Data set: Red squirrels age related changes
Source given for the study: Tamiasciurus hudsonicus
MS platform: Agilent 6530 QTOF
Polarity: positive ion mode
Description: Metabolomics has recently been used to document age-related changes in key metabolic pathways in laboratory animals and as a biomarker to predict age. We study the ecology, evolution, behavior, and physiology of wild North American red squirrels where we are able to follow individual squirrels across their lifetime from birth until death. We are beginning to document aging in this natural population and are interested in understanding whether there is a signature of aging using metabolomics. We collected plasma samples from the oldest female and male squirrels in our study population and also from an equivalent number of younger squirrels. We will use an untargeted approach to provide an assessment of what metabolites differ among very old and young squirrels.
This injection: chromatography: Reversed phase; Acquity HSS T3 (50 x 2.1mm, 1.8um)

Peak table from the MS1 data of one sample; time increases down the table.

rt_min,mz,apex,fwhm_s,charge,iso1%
22.96,832.791,6.3e3,9,1,48
22.96,538.537,6.1e3,3,-,-
22.96,318.306,5.9e3,2,-,-
22.96,265.290,5.7e3,4,-,-
22.96,419.431,5.6e3,4,-,-
22.96,850.770,5.5e3,10,1,64
22.96,927.996,5.5e3,18,1,79
22.96,669.641,4.9e3,4,-,-
22.96,511.478,4.9e3,7,-,-
22.96,882.826,4.9e3,7,1,63
22.96,646.618,4.8e3,3,-,-
22.96,687.694,4.8e3,4,-,-
22.96,874.812,4.6e3,10,-,-
22.96,896.813,4.5e3,12,1,61
22.96,432.285,4.3e3,5,-,-
22.96,822.791,4.3e3,15,-,-
22.96,366.284,4.2e3,4,-,-
22.96,627.601,4.2e3,5,1,62
22.96,841.821,4.0e3,8,-,-
22.96,934.023,3.9e3,9,-,-
22.96,758.760,3.9e3,5,1,61
22.96,848.802,3.8e3,11,-,-
22.96,295.272,3.8e3,4,-,-
22.96,898.826,3.7e3,7,-,-
22.96,886.812,3.7e3,9,-,-
22.96,871.819,3.6e3,9,-,-
22.96,668.619,3.5e3,5,-,-
22.96,621.625,3.4e3,5,-,-
22.96,686.710,3.4e3,2,-,-
22.96,657.629,3.3e3,11,-,-
22.96,443.423,3.3e3,2,-,-
22.96,719.698,3.3e3,4,-,-
22.96,716.650,3.3e3,4,-,-
22.96,798.762,3.3e3,8,-,-
22.96,738.667,3.2e3,8,-,-
22.96,802.757,3.2e3,4,-,-
22.96,925.980,3.2e3,8,-,-
22.96,856.955,3.1e3,12,-,-
22.97,877.968,2.0e4,13,1,66
22.97,383.385,1.9e4,3,-,-
22.97,279.201,1.9e4,3,-,-
22.97,339.259,1.8e4,2,-,-
22.97,369.421,1.8e4,14,1,29
22.97,578.623,1.8e4,6,-,-
22.97,427.430,1.7e4,4,1,27
22.97,806.774,1.7e4,3,1,51
22.97,378.274,1.6e4,3,-,-
22.97,567.553,1.3e4,3,1,38
22.97,560.547,1.3e4,4,-,-
22.97,579.626,1.2e4,5,-,-
22.97,875.974,1.2e4,12,-,-
22.97,453.434,1.2e4,14,1,36
22.97,487.436,1.1e4,4,-,-
22.97,571.570,9.7e3,10,1,41
22.97,856.802,9.1e3,5,1,60
22.97,814.779,8.6e3,13,1,56
22.97,251.234,8.4e3,3,-,-
22.97,834.781,7.8e3,3,-,-
22.97,451.336,7.8e3,3,-,-
22.97,901.979,7.7e3,13,1,78
22.97,878.800,7.3e3,5,-,-
22.97,607.593,7.2e3,6,1,56
22.97,853.956,7.2e3,8,1,70
22.97,520.512,6.8e3,9,-,-
22.97,74.088,6.5e3,5,-,-
22.97,549.560,6.5e3,8,-,-
22.97,903.993,6.4e3,14,1,66
22.97,149.029,6.0e3,3,-,-
22.97,743.802,6.0e3,12,-,-
22.97,864.819,5.9e3,6,-,-
22.97,923.993,5.7e3,16,-,-
22.97,379.368,5.0e3,4,-,-
22.97,956.034,5.0e3,15,1,64
22.97,359.381,4.9e3,2,-,-
22.97,872.813,4.9e3,14,-,-
22.97,548.553,4.9e3,9,-,-
22.97,891.946,4.8e3,9,-,-
22.97,405.441,4.8e3,2,-,-
22.97,898.835,4.6e3,6,-,-
22.97,857.988,4.6e3,17,1,67
22.97,167.077,4.6e3,4,-,-
22.97,280.276,4.3e3,10,-,-
22.97,892.808,4.3e3,5,1,62
22.97,810.756,3.9e3,9,-,-
22.97,305.293,3.9e3,6,-,-
22.97,606.597,3.8e3,6,-,-
22.97,661.652,3.6e3,8,-,-
22.97,842.809,3.5e3,7,-,-
22.97,483.457,3.4e3,5,-,-
22.97,504.499,3.4e3,5,-,-
22.97,912.837,3.4e3,4,-,-
22.97,888.826,3.2e3,14,-,-
22.97,924.973,3.1e3,11,-,-
22.98,812.763,2.2e4,4,1,46
22.98,639.625,1.1e4,6,-,-
22.98,922.010,1.0e4,18,1,66
22.98,880.810,8.8e3,4,-,-
22.98,919.995,8.3e3,19,1,74
22.98,775.728,7.2e3,2,-,-
22.98,494.499,6.9e3,4,-,-
